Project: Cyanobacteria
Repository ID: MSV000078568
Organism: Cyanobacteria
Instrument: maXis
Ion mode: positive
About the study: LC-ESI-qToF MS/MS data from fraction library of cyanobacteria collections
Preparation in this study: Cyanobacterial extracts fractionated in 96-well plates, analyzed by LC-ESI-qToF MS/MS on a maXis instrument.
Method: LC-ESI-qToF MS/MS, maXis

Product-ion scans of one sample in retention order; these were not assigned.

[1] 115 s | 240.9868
223.168 7
222.010 6
215.993 8
203.119 6
201.133 7
199.007 6
195.110 6
190.943 6
182.981 7
182.053 6
180.983 41
179.970 6
179.188 11
179.103 5
164.970 9
163.972 7
163.145 5
162.996 8
162.973 100
158.958 5
145.101 7
144.981 6
137.095 5
134.975 6
131.085 5
127.077 6
123.958 8
115.975 6

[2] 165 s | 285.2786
285.276 100
283.039 8
265.257 10
265.194 9
257.247 8
251.180 9
240.991 9
239.112 8
222.906 8
209.188 9
187.164 8
177.174 8
167.140 8
165.971 8
163.144 8
162.099 10
157.128 10
153.128 11
149.133 10
139.033 8
131.068 12
126.945 9
123.056 9
115.074 8
107.085 8
103.073 18
83.001 9
44.902 10

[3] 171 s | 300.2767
300.278 100
298.194 3
291.995 3
285.048 3
280.107 3
271.199 3
269.758 3
269.281 3
263.725 3
258.250 5
257.248 8
251.161 3
249.891 3
240.986 5
240.122 3
239.240 4
222.022 4
220.104 8
219.100 7
216.087 3
212.054 3
181.125 3
179.007 3
169.192 3
162.974 4
142.174 3
140.144 9
123.120 3

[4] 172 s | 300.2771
300.279 100
274.948 6
270.085 6
264.231 7
261.803 7
261.207 7
261.085 7
258.244 8
257.246 12
256.105 6
244.080 6
240.076 5
239.234 11
235.167 6
234.021 7
220.101 6
219.098 6
204.118 7
197.178 5
197.087 6
195.046 6
165.096 6
160.121 6
153.165 6
141.130 6
140.919 6
134.057 6
111.118 6

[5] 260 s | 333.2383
333.239 100
331.228 24
331.103 16
309.094 15
297.214 13
293.187 22
283.203 17
270.144 16
265.127 13
258.289 17
254.954 14
254.919 17
253.171 13
241.197 13
230.896 14
228.053 13
214.918 15
205.161 14
203.147 14
183.121 14
175.974 12
175.146 14
169.101 14
152.117 12
151.110 13
151.065 15
150.066 15
149.061 63

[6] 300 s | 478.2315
478.232 100
464.681 3
456.225 3
452.864 3
441.300 3
439.884 3
435.217 3
429.156 3
411.174 3
398.961 3
392.153 3
372.134 3
369.826 3
368.881 3
351.179 3
350.888 3
335.244 3
313.224 3
312.134 3
307.186 3
252.898 4
207.118 3
207.063 3
199.131 4
187.047 3
160.041 3
140.071 3
133.100 3

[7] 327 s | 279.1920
279.194 100
277.173 16
277.143 10
268.107 8
248.782 7
244.183 8
236.102 8
234.079 9
228.113 9
223.180 8
219.211 6
219.172 10
217.100 8
203.937 8
194.971 9
174.141 9
163.003 9
151.073 7
147.117 8
146.939 10
133.065 7
101.948 7
69.925 7

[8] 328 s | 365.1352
365.137 100
363.256 5
363.249 5
363.189 4
363.153 9
356.161 4
350.888 5
349.175 4
327.195 6
325.176 5
315.240 4
309.216 4
297.191 5
286.303 4
281.057 4
270.144 4
270.048 5
244.923 5
235.103 8
234.116 7
229.118 6
219.099 4
214.915 5
197.038 5
177.090 5
158.965 7
116.967 5
105.070 6

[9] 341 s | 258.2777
258.280 100
256.291 6
243.213 4
241.995 5
240.067 5
238.187 4
236.032 5
228.116 5
222.120 4
218.981 6
218.931 6
216.189 4
202.187 6
193.119 5
190.976 5
189.165 9
187.145 6
179.965 6
178.946 4
175.112 4
165.167 5
155.080 4
133.104 6
121.100 3
117.097 6
109.103 5

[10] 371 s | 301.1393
301.141 100
299.205 6
285.227 6
283.247 7
279.178 7
268.893 6
265.085 7
258.897 6
258.279 6
257.251 10
246.146 6
245.088 6
243.098 5
240.236 6
240.054 7
227.179 7
225.129 5
216.133 5
211.064 5
210.162 6
203.139 5
199.153 7
191.105 6
189.776 7
185.130 6
175.852 5
137.132 6
112.123 8

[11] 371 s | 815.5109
815.511 100
762.052 8
756.108 7
726.362 6
688.887 8
617.384 6
613.873 6
594.264 6
589.374 7
566.433 6
561.023 6
540.311 6
525.371 6
464.788 6
377.277 6
309.276 6
226.948 6
173.137 6
158.960 7
147.004 8
77.921 9

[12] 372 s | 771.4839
771.485 100
769.443 4
768.516 5
767.634 4
767.532 4
738.470 5
673.832 4
664.985 5
645.767 4
605.735 4
545.444 4
527.778 4
505.777 5
505.656 5
501.110 4
492.893 4
489.307 5
472.232 5
439.154 5
407.309 4
397.060 4
365.137 9
359.255 4
233.142 5
226.950 6
218.925 5
215.153 4
215.105 6

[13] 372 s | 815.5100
815.513 100
758.228 7
750.302 8
737.113 6
736.470 5
687.660 7
639.778 7
631.724 5
594.929 5
593.546 5
580.728 6
575.025 7
538.956 6
441.255 6
422.396 5
397.226 6
394.280 6
369.183 5
339.181 5
331.230 6
304.204 6
287.196 7
285.233 6
272.873 6
264.201 6
229.091 5
210.954 6
152.007 6

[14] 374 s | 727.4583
727.460 100
725.386 3
725.337 3
683.996 4
680.731 3
641.368 5
603.781 3
546.867 3
509.737 3
502.390 3
483.364 5
473.145 3
421.015 3
357.251 4
335.124 3
317.123 3
315.226 4
301.153 3
301.046 3
297.078 4
291.188 3
248.208 3
245.141 3
241.243 3
240.159 4
227.128 3
148.087 3
104.110 3

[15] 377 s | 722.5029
722.502 100
691.344 29
678.013 25
645.135 32
611.696 24
528.736 28
525.088 28
497.131 26
483.362 42
477.737 27
441.338 26
426.094 25
379.860 27
371.171 26
334.877 30
331.172 32
313.280 33
305.170 23
300.160 23
290.898 30
283.093 26
226.993 26
221.142 24
220.953 27
217.141 28
206.935 23
181.128 26
128.956 27

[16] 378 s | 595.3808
595.379 100
578.261 5
555.164 4
547.277 4
529.732 6
523.293 4
513.221 4
509.284 7
507.233 4
500.670 5
491.286 4
411.966 4
410.469 6
398.064 4
375.200 4
366.127 4
361.431 4
337.113 5
315.166 4
312.878 4
280.890 4
231.083 7
217.103 4
199.091 4
198.960 4
184.073 5
154.050 4
128.956 4

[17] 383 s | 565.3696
565.366 100
563.524 7
563.363 10
562.846 10
560.730 10
534.589 8
533.353 12
516.015 8
507.331 9
485.051 8
483.312 14
468.304 8
468.042 9
466.652 8
439.262 8
430.916 8
429.292 8
425.695 8
377.232 11
359.243 7
301.170 8
295.115 8
291.013 8
249.146 15
239.155 8
226.951 13
189.091 9
180.106 9

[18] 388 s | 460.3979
460.401 100
402.204 5
400.223 4
396.001 4
385.665 4
377.200 5
361.238 4
333.171 4
315.187 4
245.968 4
244.973 5
242.975 18
236.197 4
234.908 5
220.098 7
219.093 42
218.130 4
207.000 14
188.048 4
180.999 5
180.023 4
179.004 13
157.086 4
151.037 4
144.100 5
143.026 5
134.098 7
118.067 4

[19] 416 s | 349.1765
349.178 100
347.254 11
347.214 7
340.873 9
340.167 6
335.066 6
310.092 6
309.181 6
307.270 8
289.183 8
282.701 7
272.288 6
271.924 6
271.333 6
270.315 12
251.155 6
249.153 7
248.901 6
247.118 6
243.098 6
236.170 6
232.213 6
215.184 6
207.104 7
173.087 9
141.061 6
124.122 9
117.066 7

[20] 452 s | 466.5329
466.534 100
464.779 10
464.247 8
462.286 8
443.192 8
441.146 9
437.204 6
436.152 7
434.242 7
425.240 7
399.198 7
387.265 8
367.163 6
365.143 9
359.262 8
355.230 7
347.819 9
338.759 7
324.663 8
291.020 7
267.151 7
240.156 7
237.106 7
199.108 6
195.121 7
181.133 6
146.095 7
108.989 6

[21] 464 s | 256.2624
256.263 100
254.253 7
254.065 7
226.145 6
207.172 7
207.121 6
199.190 6
195.920 5
195.149 5
191.138 8
157.089 7
143.085 7
143.028 6
139.043 6
135.888 7
129.956 5
109.103 7
105.070 6
103.008 5
91.051 6

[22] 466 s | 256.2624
256.264 100
254.182 8
254.118 4
238.164 6
237.225 4
237.190 5
237.143 7
227.125 5
226.136 6
224.141 6
213.924 5
203.036 5
196.909 5
188.981 5
186.182 5
186.095 4
170.151 6
145.094 5
143.085 4
127.010 5
110.973 5
100.078 6
72.055 4

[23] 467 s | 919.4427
919.441 68
917.749 70
901.424 75
847.443 68
808.815 65
789.972 100
789.691 81
767.356 87
677.985 79
622.423 65
620.299 70
614.464 65
591.365 81
551.133 63
545.169 67
494.201 63
493.135 83
434.939 65
429.098 79
377.056 68
367.037 76
341.364 75
339.022 71
300.977 83
285.082 76
211.138 67
211.063 76
135.112 71

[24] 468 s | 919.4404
919.442 65
916.504 35
901.450 67
845.272 36
837.478 35
749.344 100
679.733 40
657.976 36
637.357 37
578.235 37
577.238 67
559.232 41
496.407 48
327.185 35
323.011 41
321.964 35
321.932 37
313.285 45
300.973 38
297.197 48
293.118 39
285.118 38
282.978 35
275.087 39
245.078 35
226.946 39
184.080 36
175.947 43

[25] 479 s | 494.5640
494.565 100
491.414 9
488.876 8
487.267 9
471.268 8
455.664 9
427.307 7
417.246 10
389.201 11
374.302 8
374.198 8
371.274 9
369.252 11
362.927 7
355.943 7
351.228 10
335.711 11
319.086 8
315.908 8
288.926 16
257.228 8
213.055 8
208.061 9
173.019 10
141.951 10
135.091 9
133.100 9
106.919 9

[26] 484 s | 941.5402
941.542 100
923.535 16
862.021 12
854.604 9
854.481 11
853.484 13
825.692 9
820.724 8
815.457 11
813.468 16
787.468 9
767.910 9
761.475 9
714.328 8
703.354 19
695.312 11
658.816 8
632.339 8
631.339 19
629.330 9
627.290 10
612.469 9
611.165 9
563.198 10
522.592 9
363.088 19
347.096 17
226.955 9

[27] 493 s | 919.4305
896.619 47
873.287 52
795.299 53
767.396 65
749.353 51
669.413 48
578.456 47
578.231 87
577.456 45
577.245 100
445.264 46
411.190 46
382.988 54
378.894 57
366.884 49
341.240 49
323.030 56
321.925 44
282.992 55
277.173 55
264.969 51
226.951 87
221.086 48
198.109 44
197.122 47
184.083 53
180.100 47
158.962 44

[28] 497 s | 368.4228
368.423 100
366.412 9
366.143 7
353.308 7
346.747 14
328.093 7
325.183 7
321.211 9
321.122 9
313.232 7
292.121 7
259.826 10
183.123 11
155.988 11
139.158 6
135.114 8
95.081 9

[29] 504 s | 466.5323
466.534 100
464.303 10
463.292 4
459.773 6
426.254 5
422.764 5
406.157 4
401.163 5
391.373 4
384.337 4
378.147 4
377.130 6
281.084 4
269.141 5
265.973 4
242.289 5
239.238 5
234.286 5
227.110 5
188.115 5
181.079 5
178.214 6
161.057 4
133.084 5

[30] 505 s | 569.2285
569.228 100
567.425 8
567.328 10
566.357 6
565.490 7
551.502 7
500.776 7
441.752 7
438.266 8
435.728 7
430.912 7
425.826 6
423.153 6
401.206 6
399.227 6
363.150 8
362.927 8
360.262 6
343.254 7
313.273 7
294.937 7
288.919 9
226.946 7
199.153 11
167.032 7
158.970 8
152.063 7
115.108 9

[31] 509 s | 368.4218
368.424 100
366.136 10
326.984 9
324.329 5
307.203 8
288.095 7
281.174 10
261.153 8
261.043 11
257.113 9
256.265 8
247.907 9
189.050 10
185.133 10
177.114 9
159.118 10
158.960 10
147.117 11
121.108 9

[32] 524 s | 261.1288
261.130 100
259.279 15
259.246 7
259.217 7
259.107 9
258.295 6
258.273 7
242.153 9
241.147 7
213.206 7
199.117 9
198.960 8
188.976 6
158.118 9
141.076 8

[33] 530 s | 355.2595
355.260 100
353.278 5
353.188 4
339.352 5
339.327 5
331.303 4
314.297 5
313.297 6
304.755 6
303.312 5
296.285 6
296.087 5
295.193 6
294.237 6
288.916 8
285.182 4
284.178 5
280.200 4
270.900 5
227.208 4
226.954 4
217.161 6
198.134 5
191.182 5
191.052 5
185.008 5
139.146 5
139.113 6

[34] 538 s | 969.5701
969.570 100
966.748 9
966.661 8
951.576 10
885.818 8
883.500 9
859.506 9
831.468 10
825.788 9
820.404 9
809.835 9
787.436 10
731.367 19
659.356 12
558.310 8
535.169 15
533.221 11
477.163 8
463.135 12
430.918 10
391.015 8
363.093 26
348.097 11
347.096 14
301.226 9
258.069 11
226.954 13
158.957 15

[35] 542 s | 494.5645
494.566 100
492.535 5
484.774 5
484.260 4
470.960 5
464.757 5
464.246 5
455.128 4
449.753 4
444.725 5
403.235 4
402.742 5
390.318 6
365.657 4
365.174 7
357.156 5
347.154 4
327.123 4
316.113 4
288.919 8
276.090 5
270.308 4
257.249 4
252.910 4
237.084 4
235.103 5
200.951 4
159.165 4

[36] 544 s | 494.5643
494.566 100
492.778 4
492.555 8
492.089 4
490.219 4
479.691 4
464.265 4
454.717 4
444.240 3
439.312 3
425.236 3
404.226 4
367.178 4
366.153 4
357.155 3
328.140 3
316.114 3
296.090 5
288.916 8
270.312 4
269.203 3
242.286 3
226.954 8
219.028 3
211.214 3
211.063 4
153.130 4
105.066 3

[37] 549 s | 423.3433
423.342 100
421.232 6
420.279 6
402.251 5
391.238 6
382.104 6
380.235 5
360.213 6
354.925 5
352.900 7
338.872 6
324.325 6
315.236 7
313.197 6
310.266 6
297.207 5
289.934 5
288.920 9
287.273 6
236.937 6
220.932 6
190.162 7
157.016 5

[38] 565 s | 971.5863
971.582 100
969.687 14
953.578 20
922.010 10
884.506 21
883.494 19
843.487 12
842.523 13
833.572 10
773.419 15
746.397 13
732.381 10
731.370 12
689.335 11
664.507 11
659.358 11
645.437 10
633.278 13
606.243 12
547.387 10
533.206 11
498.915 10
492.892 10
290.056 10
283.119 11
257.063 11
226.953 19
171.113 10

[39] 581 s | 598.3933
598.399 100
596.409 27
596.378 17
596.268 7
595.924 16
595.374 19
582.454 7
565.395 8
565.338 11
552.437 8
536.818 8
430.909 9
413.258 7
352.268 7
339.283 7
313.799 8
311.298 8
307.904 10
303.180 8
294.948 8
263.128 8
233.199 8
228.955 8
226.950 26
207.920 7
175.111 10
158.990 8
131.087 14

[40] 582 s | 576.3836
576.386 100
574.586 10
574.375 11
573.930 11
573.851 10
573.406 18
545.332 12
543.865 11
509.153 11
507.174 13
451.273 13
442.875 9
439.246 11
371.155 11
292.908 9
291.231 14
289.254 10
264.139 11
261.130 9
256.261 9
255.195 9
227.083 10
226.954 10
188.984 10
186.122 11
172.114 10
163.074 9
126.057 10

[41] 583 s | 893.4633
893.469 100
891.452 15
877.466 10
875.453 20
848.451 11
847.407 16
822.529 11
807.382 11
795.404 9
766.381 10
765.382 14
758.384 9
756.349 10
755.357 10
656.276 14
655.272 16
637.225 13
619.213 11
594.288 9
584.263 28
583.251 36
583.181 9
429.053 11
394.197 10
270.995 13
267.159 9
226.951 16
175.106 11

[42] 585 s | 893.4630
893.465 100
891.561 8
876.444 16
875.456 35
849.397 8
847.425 11
799.008 8
771.237 8
766.767 8
766.394 9
765.390 10
761.815 8
755.398 11
669.296 11
655.265 23
611.897 8
585.258 14
583.251 29
543.149 11
539.319 11
511.163 11
459.055 13
359.062 8
355.184 8
288.990 9
270.984 33
238.921 8
226.948 26

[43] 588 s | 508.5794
508.579 100
506.576 5
471.164 8
464.329 6
462.157 7
460.183 7
442.154 8
440.139 6
421.215 9
420.203 7
331.038 6
306.899 6
284.299 6
257.304 7
239.154 9
226.100 7
216.921 8
200.106 9
184.894 7
129.986 9

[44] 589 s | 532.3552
532.359 100
530.373 11
530.287 8
529.877 7
529.815 8
529.549 6
529.387 14
529.354 9
529.311 10
528.679 8
515.474 6
465.240 6
453.789 6
431.315 7
395.250 8
379.806 6
365.275 6
338.177 8
334.815 6
251.158 7
229.127 6
226.954 7
201.006 6
192.047 6
188.103 6
175.128 6
174.144 6
97.106 6

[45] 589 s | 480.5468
480.550 100
478.551 8
478.359 6
477.824 8
465.351 6
459.560 6
446.791 6
441.298 6
439.288 7
439.084 8
433.220 7
419.469 6
419.292 5
399.224 7
371.163 7
348.391 7
341.273 8
318.170 6
303.261 7
298.342 6
213.008 8
162.993 8
150.094 7

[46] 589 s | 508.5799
508.583 100
505.554 7
505.405 8
505.303 8
492.562 10
459.240 7
449.778 10
449.297 9
434.898 8
425.183 7
417.242 11
373.714 8
371.159 8
308.331 8
299.164 8
284.296 7
271.150 8
256.302 10
226.960 7
215.102 8
202.023 7
168.980 10
166.066 9
158.965 9
142.940 7
135.117 9
115.112 9

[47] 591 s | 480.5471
480.551 100
478.716 9
478.522 11
476.494 7
463.488 5
463.344 7
460.358 8
457.353 8
447.237 7
444.329 10
441.284 7
400.769 7
377.254 7
366.291 6
356.293 8
270.979 6
261.092 11
255.284 8
212.077 9
179.069 7

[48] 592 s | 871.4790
871.487 45
868.616 13
867.548 13
855.484 22
854.461 25
853.476 44
850.449 14
840.504 24
839.487 33
838.484 38
838.152 13
837.477 100
835.475 24
645.463 22
628.466 15
627.467 68
613.467 17
612.464 40
611.462 61
610.454 16
609.450 19
466.542 15
415.321 12
410.811 13
373.235 20
353.261 15
315.192 16
313.271 29

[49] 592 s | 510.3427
510.348 41
508.580 100
507.314 10
499.865 8
486.362 6
481.267 8
470.849 6
469.167 7
454.331 6
446.887 6
444.887 6
443.880 6
441.296 6
406.807 7
397.247 6
373.217 5
329.024 6
325.108 6
314.876 9
306.893 6
284.864 6
247.995 8
242.274 6
228.958 6
227.035 5
220.935 8
183.215 6
161.115 7

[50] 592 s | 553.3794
553.381 100
551.443 8
551.345 24
550.640 33
542.886 8
484.359 8
474.449 8
465.522 8
461.208 9
412.770 7
378.310 7
367.263 8
358.260 7
352.336 7
345.907 7
316.188 8
313.324 9
303.153 9
249.134 9
237.106 8
226.948 8
217.015 8
214.157 9
196.179 8
183.210 8
176.066 8
173.150 8
139.151 7

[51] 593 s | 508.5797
508.583 100
506.596 5
506.345 5
506.287 4
505.081 4
499.859 4
499.361 4
494.277 4
489.514 5
474.835 4
467.160 5
414.770 5
373.702 4
373.202 5
371.170 4
329.280 4
306.900 4
303.670 4
256.307 7
254.138 4
243.288 4
238.257 4
232.130 6
226.954 6
214.105 4
159.121 4
142.935 4
115.110 4
